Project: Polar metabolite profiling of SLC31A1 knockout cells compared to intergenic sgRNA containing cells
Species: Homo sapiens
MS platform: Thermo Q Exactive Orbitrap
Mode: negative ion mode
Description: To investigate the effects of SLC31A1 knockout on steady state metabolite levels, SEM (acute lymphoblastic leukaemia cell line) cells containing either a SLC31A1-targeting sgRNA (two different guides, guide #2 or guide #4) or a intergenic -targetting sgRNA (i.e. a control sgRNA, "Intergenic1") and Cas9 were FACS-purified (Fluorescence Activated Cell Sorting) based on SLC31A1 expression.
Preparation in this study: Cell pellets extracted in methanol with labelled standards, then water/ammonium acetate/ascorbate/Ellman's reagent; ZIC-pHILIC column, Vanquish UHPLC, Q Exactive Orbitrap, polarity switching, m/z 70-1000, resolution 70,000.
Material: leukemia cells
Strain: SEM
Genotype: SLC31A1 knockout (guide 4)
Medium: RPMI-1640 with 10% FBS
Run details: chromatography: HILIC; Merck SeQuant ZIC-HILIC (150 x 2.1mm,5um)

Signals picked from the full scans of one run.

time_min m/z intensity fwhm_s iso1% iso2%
7.22 354.068 9.7e5 9 - -
7.22 144.030 7.2e5 9 - -
7.22 442.959 5.4e5 8 - -
7.22 347.043 4.7e5 13 - -
7.22 273.025 3.8e5 22 - -
7.22 75.027 3.7e5 8 - -
7.22 393.095 3.7e5 7 - -
7.22 197.977 3.0e5 6 - -
7.22 417.048 2.6e5 10 - -
7.22 316.739 2.0e5 5 - -
7.24 313.020 1.3e6 14 11 -
7.24 333.027 1.1e6 13 - -
7.24 270.073 1.0e6 10 - -
7.24 361.058 1.0e6 10 - -
7.24 115.004 5.5e5 13 - -
7.24 240.063 3.4e5 9 - -
7.24 197.046 3.3e5 12 - -
7.24 504.067 2.4e5 13 - -
7.24 121.041 2.1e5 38 - -
7.26 433.043 9.5e5 10 - -
7.26 505.064 8.4e5 14 24 -
7.26 387.821 6.9e5 12 - -
7.26 161.046 6.6e5 12 - -
7.26 389.819 3.5e5 10 - -
7.26 215.838 3.1e5 9 - -
7.26 332.031 2.7e5 13 - -
7.26 135.056 2.6e5 36 - -
7.26 94.030 2.5e5 10 - -
7.26 469.084 2.4e5 10 - -
7.26 321.019 2.1e5 8 - -
7.26 364.041 2.0e5 13 - -
7.26 397.099 1.9e5 24 - -
7.26 441.088 1.9e5 13 - -
7.28 131.035 2.0e6 10 - -
7.28 305.032 1.5e6 14 - -
7.28 396.971 1.1e6 7 - -
7.28 309.083 1.1e6 18 13 -
7.28 304.036 5.0e5 16 - -
7.28 409.062 4.2e5 9 - -
7.28 142.051 3.7e5 21 - -
7.28 336.074 3.1e5 12 - -
7.28 99.045 2.3e5 10 - -
7.28 477.069 2.2e5 17 - -
7.28 135.986 1.8e5 30 - -
7.30 124.040 4.7e5 28 - -
7.30 112.040 3.3e5 31 - -
7.30 394.931 2.1e5 21 - -
7.30 86.025 1.9e5 26 - -
7.32 361.022 1.1e6 9 - -
7.32 360.026 3.2e5 9 - -
7.32 353.037 2.7e5 10 - -
7.34 171.041 2.4e6 12 6 -
7.34 166.054 1.1e6 77 - -
7.34 343.068 4.4e5 18 - -
7.34 254.067 4.0e5 15 - -
7.34 493.064 2.8e5 14 - -
7.34 239.020 2.6e5 40 - -
7.34 535.074 2.6e5 8 - -
7.34 455.068 2.5e5 9 - -
7.34 393.048 2.3e5 16 - -
7.34 220.083 2.1e5 21 - -
7.34 136.040 1.8e5 26 - -
7.36 152.996 9.7e5 10 - -
7.36 586.993 5.8e5 13 - -
7.36 85.029 4.8e5 23 - -
7.36 383.047 3.9e5 8 - -
7.36 425.057 2.6e5 8 - -
7.36 145.051 2.2e5 21 - -
7.36 116.035 2.1e5 23 - -
7.36 507.079 2.0e5 9 - -
7.38 359.062 2.1e6 33 - -
7.38 391.033 4.8e5 6 - -
7.38 335.043 4.5e5 13 - -
7.38 334.078 2.6e5 21 - -
7.38 294.993 2.5e5 9 - -
7.38 395.174 1.9e5 17 - -
7.40 120.070 1.3e6 12 - -
7.40 307.048 7.7e5 18 - -
7.40 221.030 7.0e5 21 - -
7.40 363.057 6.8e5 24 - -
7.40 243.015 5.8e5 15 - -
7.40 257.030 5.2e5 16 - -
7.40 220.179 3.6e5 46 - -
7.40 104.035 1.9e5 8 - -
7.42 298.003 5.3e5 14 - -
7.42 391.052 4.8e5 14 - -
7.42 200.056 3.2e5 40 - -
7.42 227.067 3.1e5 10 - -
7.42 223.025 2.6e5 15 - -
7.42 187.098 2.5e5 13 - -
7.42 195.030 2.3e5 23 - -
7.42 91.022 2.0e5 32 - -
7.43 242.028 1.6e6 14 17 -
7.43 245.039 1.2e6 14 14 -
7.43 120.045 7.1e5 13 - -
7.43 164.035 4.6e5 13 - -
7.43 372.971 2.9e5 8 - -
7.43 272.041 2.8e5 20 - -
7.43 253.035 2.7e5 16 - -
7.43 330.083 1.9e5 15 - -
7.43 315.036 1.8e5 21 - -
7.43 197.999 1.7e5 13 - -
7.43 154.981 1.7e5 37 - -
7.45 445.099 5.0e5 13 - -
7.45 197.977 4.3e5 23 - -
7.45 262.057 2.8e5 16 - -
7.45 108.045 2.5e5 12 - -
7.45 156.078 2.4e5 16 - -
7.45 435.078 2.3e5 14 - -
7.45 459.905 2.0e5 22 - -
7.45 345.083 2.0e5 23 - -
7.45 433.099 1.9e5 21 - -
7.45 344.062 1.8e5 14 - -
7.47 138.056 4.0e5 13 - -
7.47 332.071 2.8e5 14 - -
7.47 610.994 2.3e5 8 - -
7.47 346.078 2.1e5 17 - -
7.47 198.060 2.0e5 24 - -
7.49 349.078 1.4e6 16 19 -
7.49 113.024 6.0e5 12 - -
7.49 139.040 4.7e5 21 - -
7.49 363.093 3.7e5 28 - -
7.49 139.999 3.2e5 12 - -
7.49 391.088 3.2e5 25 - -
7.49 157.014 2.6e5 16 - -
7.49 279.072 2.3e5 25 - -
7.49 135.971 2.2e5 22 - -
7.51 219.175 1.9e6 177 - -
7.51 303.036 7.1e5 14 - -
7.51 153.019 7.0e5 13 - -
7.51 321.083 3.4e5 26 - -
7.51 454.009 3.1e5 9 - -
7.51 201.052 2.5e5 18 - -
7.51 290.052 2.4e5 12 - -
7.53 291.036 1.8e6 9 12 -
7.53 125.024 1.4e6 10 - -
7.53 106.996 1.1e6 39 - -
7.53 245.078 9.0e5 10 - -
7.53 303.072 7.2e5 16 - -
7.53 155.035 6.7e5 14 - -
7.53 220.046 6.4e5 15 - -
7.53 343.031 5.6e5 12 - -
7.53 299.041 5.6e5 29 31 -
7.53 394.944 4.5e5 18 - -
7.53 137.024 4.2e5 21 - -
7.53 109.029 2.1e5 13 - -
7.53 365.073 1.9e5 18 - -
7.53 233.067 1.8e5 20 - -
7.55 275.041 2.4e6 10 23 -
7.55 247.046 2.0e6 41 9 45
7.55 319.067 1.4e6 14 11 35
7.55 288.072 1.2e6 13 - -
7.55 143.035 5.6e5 13 - -
7.55 222.062 5.3e5 9 - -
7.55 181.014 3.8e5 21 - -
7.55 151.061 3.8e5 13 - -
7.55 203.037 3.5e5 5 - -
7.55 375.074 2.9e5 7 - -
7.55 71.014 2.8e5 8 - -
7.55 388.089 1.9e5 14 - -
7.55 176.056 1.9e5 14 - -
7.55 333.063 1.8e5 6 - -
7.57 407.064 1.3e6 9 21 -
7.57 458.902 1.1e6 26 - -
7.57 291.053 7.9e5 9 - -
7.57 188.025 7.6e5 8 - -
7.57 460.900 5.8e5 23 - -
7.57 275.021 5.3e5 8 - -
7.57 323.079 5.2e5 7 - -
7.57 197.996 4.3e5 36 - -
7.57 198.004 2.8e5 13 - -
7.57 249.025 2.7e5 10 - -
7.57 285.025 2.6e5 23 - -
7.57 449.074 2.6e5 14 - -
7.57 331.048 2.5e5 6 - -
7.57 265.074 2.3e5 5 - -
7.57 351.074 2.3e5 14 - -
7.57 286.970 2.1e5 5 - -
7.57 136.004 2.0e5 9 - -
7.59 301.037 5.2e5 7 - -
7.59 228.063 4.7e5 18 - -
7.59 208.993 4.6e5 13 - -
7.59 110.025 2.7e5 46 - -
7.59 274.025 2.0e5 5 - -
7.59 289.037 2.0e5 8 - -
7.61 180.067 1.1e6 13 - -
7.61 311.008 4.3e5 9 - -
7.61 406.068 3.1e5 10 - -
7.63 190.094 1.8e6 13 - -
7.63 185.057 1.0e6 13 - -
7.63 278.998 2.0e5 5 - -
7.63 290.088 1.7e5 16 - -
7.65 261.072 5.2e5 17 - -
7.67 96.977 2.8e5 33 - -
7.67 270.073 2.2e5 6 - -
7.67 169.062 1.8e5 7 - -
7.68 104.991 2.3e6 15 - -
7.68 105.008 8.6e5 11 - -
7.68 105.004 3.6e5 10 - -
7.70 187.072 1.2e6 13 - -
7.70 399.024 7.5e5 10 - -
7.72 232.051 4.0e5 20 - -
7.72 423.024 3.7e5 11 - -
7.72 164.986 3.4e5 20 - -
7.74 233.047 1.1e6 25 - -
7.74 215.067 8.4e5 10 - -
7.74 367.015 4.5e5 11 - -
7.76 131.015 1.3e6 20 - -
7.76 211.046 1.1e6 9 - -
7.76 101.004 9.0e5 17 - -
7.76 322.980 3.0e5 14 - -
7.78 146.975 2.1e6 13 - -
7.78 105.013 2.0e6 9 - -
7.78 105.049 1.2e6 11 - -
7.78 149.046 9.3e5 13 - -
7.78 630.966 6.5e5 16 39 -
7.78 127.003 4.6e5 6 - -
7.80 254.001 1.3e6 15 - -
7.80 312.969 6.2e5 9 - -
7.80 235.990 5.7e5 10 - -
7.80 318.044 4.1e5 8 - -
7.80 229.986 2.0e5 18 - -
7.82 296.062 5.2e5 13 - -
7.82 192.040 4.5e5 22 - -
7.82 218.120 2.5e5 8 - -
7.84 219.041 1.2e6 14 - -
7.84 218.025 4.7e5 15 - -
7.84 278.999 4.4e5 9 - -
7.84 400.036 4.3e5 10 - -
7.84 130.019 4.3e5 18 - -
7.84 304.035 3.9e5 6 - -
7.84 320.008 3.1e5 8 - -
7.84 100.008 2.1e5 17 - -
7.86 213.041 2.0e6 13 12 -
7.86 218.947 6.6e5 18 - -
7.86 296.013 5.0e5 13 - -
7.86 353.073 4.1e5 29 - -
7.86 188.025 3.3e5 10 - -
7.86 313.023 2.8e5 9 - -
7.86 338.019 2.7e5 13 - -
7.86 333.019 2.4e5 15 - -
7.88 297.009 2.2e6 11 - -
7.88 292.067 1.8e6 13 - -
7.88 191.020 1.7e6 15 - -
7.88 287.041 1.6e6 13 14 -
7.88 305.032 1.4e6 15 - -
7.88 320.043 1.3e6 14 - -
7.88 187.025 8.1e5 28 - -
7.88 401.053 6.9e5 26 - -
7.88 377.053 6.1e5 28 - -
7.88 495.090 4.2e5 8 - -
7.88 347.043 3.1e5 10 - -
7.88 345.083 2.8e5 23 - -
7.88 233.067 2.5e5 15 - -
7.88 339.074 2.3e5 7 - -
7.89 269.030 1.3e6 14 - -
7.89 251.041 7.8e5 14 - -
7.89 616.088 5.6e5 20 - -
7.89 189.052 4.8e5 30 - -
7.89 118.014 4.2e5 22 - -
7.89 389.053 4.1e5 15 - -
7.89 231.067 3.5e5 13 - -
7.89 151.997 3.4e5 22 - -
7.89 340.034 3.3e5 10 - -
7.89 102.020 2.9e5 24 - -
7.89 327.053 2.5e5 8 - -
7.89 214.036 2.3e5 18 - -
7.89 351.094 2.3e5 12 - -
7.89 146.046 1.9e5 8 - -
7.91 233.030 1.6e6 13 - -
7.91 485.126 8.8e5 14 - -
7.91 317.052 7.6e5 16 - -
7.91 364.069 6.1e5 15 - -
7.91 200.037 5.9e5 10 - -
7.91 390.048 3.5e5 12 - -
7.91 433.079 3.3e5 18 - -
7.91 294.009 3.2e5 17 - -
7.91 168.030 2.6e5 30 - -
7.93 319.067 2.2e6 17 14 39
7.93 416.064 1.0e6 8 - -
7.93 408.095 1.0e6 12 - -
7.93 186.041 7.7e5 14 - -
7.93 303.036 6.2e5 24 - -
7.93 274.037 4.9e5 22 - -
7.93 319.048 4.5e5 16 - -
7.93 419.083 3.9e5 37 - -
7.93 382.025 2.9e5 10 - -
7.93 199.042 2.8e5 13 - -
7.93 360.064 2.6e5 13 - -
7.93 142.051 2.4e5 18 - -
7.93 232.046 2.3e5 20 - -
7.93 313.057 2.1e5 16 - -
7.93 200.986 2.1e5 28 - -
7.93 374.987 1.9e5 8 - -
7.93 189.041 1.8e5 26 - -
7.93 217.053 1.8e5 7 - -
7.95 199.025 1.5e6 21 - -
7.95 171.030 1.3e6 25 - -
7.95 331.067 1.3e6 22 - -
7.95 361.078 7.4e5 17 - -
7.95 271.046 6.2e5 20 - -
7.95 230.067 5.8e5 13 - -
7.95 393.068 5.4e5 17 - -
7.95 415.068 4.5e5 10 - -
7.95 275.021 4.1e5 15 - -
7.95 449.074 3.9e5 10 - -
7.95 407.099 3.7e5 12 - -
7.95 294.083 3.4e5 18 - -
7.95 244.046 3.2e5 26 - -
7.95 387.057 3.2e5 22 - -
7.95 286.057 3.1e5 20 - -
7.95 283.046 3.0e5 16 - -
7.95 495.128 3.0e5 6 - -
7.95 273.025 2.9e5 21 - -
7.95 408.067 2.3e5 15 - -
7.95 227.020 2.3e5 7 - -
7.95 200.104 2.0e5 6 - -
7.97 229.035 2.2e6 15 12 -
7.97 790.942 1.7e6 14 30 18
7.97 261.061 1.6e6 16 - -
7.97 293.068 1.4e6 12 - -
7.97 162.041 1.3e6 36 - -
7.97 275.041 1.3e6 20 - -
7.97 391.080 1.2e6 9 23 -
7.97 152.989 1.2e6 32 - -
7.97 426.937 9.5e5 20 - -
7.97 625.951 8.0e5 14 31 -
7.97 276.987 7.6e5 17 - -
7.97 303.072 7.5e5 22 - -
7.97 126.020 7.2e5 26 - -
7.97 100.040 6.4e5 28 - -
7.97 175.025 6.4e5 17 - -
7.97 328.036 6.4e5 12 - -
7.97 393.095 5.6e5 7 - -
7.97 160.025 5.6e5 29 - -
7.97 363.057 5.3e5 18 - -
7.97 394.938 4.7e5 16 - -
7.97 390.104 4.7e5 24 - -
7.97 610.995 4.2e5 14 - -
7.97 197.977 4.1e5 16 - -
7.97 406.067 4.0e5 26 - -
7.97 363.093 3.8e5 20 - -
7.97 170.046 3.5e5 21 - -
7.97 185.987 3.2e5 14 - -
7.97 376.069 2.9e5 18 - -
7.97 140.035 2.9e5 26 - -
7.97 205.035 2.9e5 26 - -
7.97 380.101 2.7e5 7 - -
7.97 261.025 2.7e5 17 - -
7.97 211.025 2.6e5 26 - -
7.97 460.960 2.5e5 13 - -
7.97 435.078 2.5e5 6 - -
7.97 190.027 2.5e5 16 - -
7.97 490.101 2.4e5 6 - -
7.97 199.073 2.4e5 16 - -
7.97 333.046 2.3e5 20 - -
7.97 423.035 2.3e5 9 - -
7.97 202.053 2.3e5 12 - -
7.97 430.044 2.3e5 10 - -
7.97 518.096 2.0e5 5 - -
7.97 477.105 1.9e5 9 - -
7.97 272.077 1.8e5 12 - -
7.97 124.040 1.7e5 22 - -
7.99 323.062 2.3e6 17 13 -
7.99 359.062 1.8e6 14 - -
7.99 260.058 1.6e6 15 - -
7.99 247.046 1.4e6 17 - -
7.99 232.063 1.3e6 15 - -
7.99 111.009 8.6e5 14 - -
7.99 76.970 7.5e5 76 - -
7.99 392.100 6.5e5 8 - -
7.99 333.083 6.5e5 24 - -
7.99 259.046 6.4e5 17 - -
7.99 272.089 6.2e5 16 - -
7.99 167.994 5.9e5 10 - -
7.99 406.080 5.5e5 17 - -
7.99 348.074 5.2e5 12 - -
7.99 492.080 5.1e5 10 - -
7.99 566.967 4.7e5 8 - -
7.99 306.083 4.6e5 22 - -
7.99 98.025 4.4e5 33 - -
7.99 394.992 4.0e5 23 - -
7.99 276.053 3.8e5 17 - -
7.99 174.041 3.7e5 18 - -
7.99 218.067 3.5e5 15 - -
7.99 194.993 3.4e5 12 - -
7.99 159.030 3.4e5 29 - -
7.99 375.074 3.3e5 23 - -
7.99 464.085 3.2e5 9 - -
7.99 286.970 3.1e5 12 - -
7.99 494.095 3.1e5 15 - -
7.99 220.179 3.0e5 34 - -
7.99 158.046 3.0e5 16 - -
7.99 426.955 2.9e5 30 - -
7.99 371.062 2.7e5 16 - -
7.99 462.070 2.7e5 10 - -
7.99 431.064 2.6e5 14 - -
7.99 136.994 2.3e5 21 - -
7.99 188.056 2.2e5 13 - -
7.99 302.088 2.2e5 9 - -
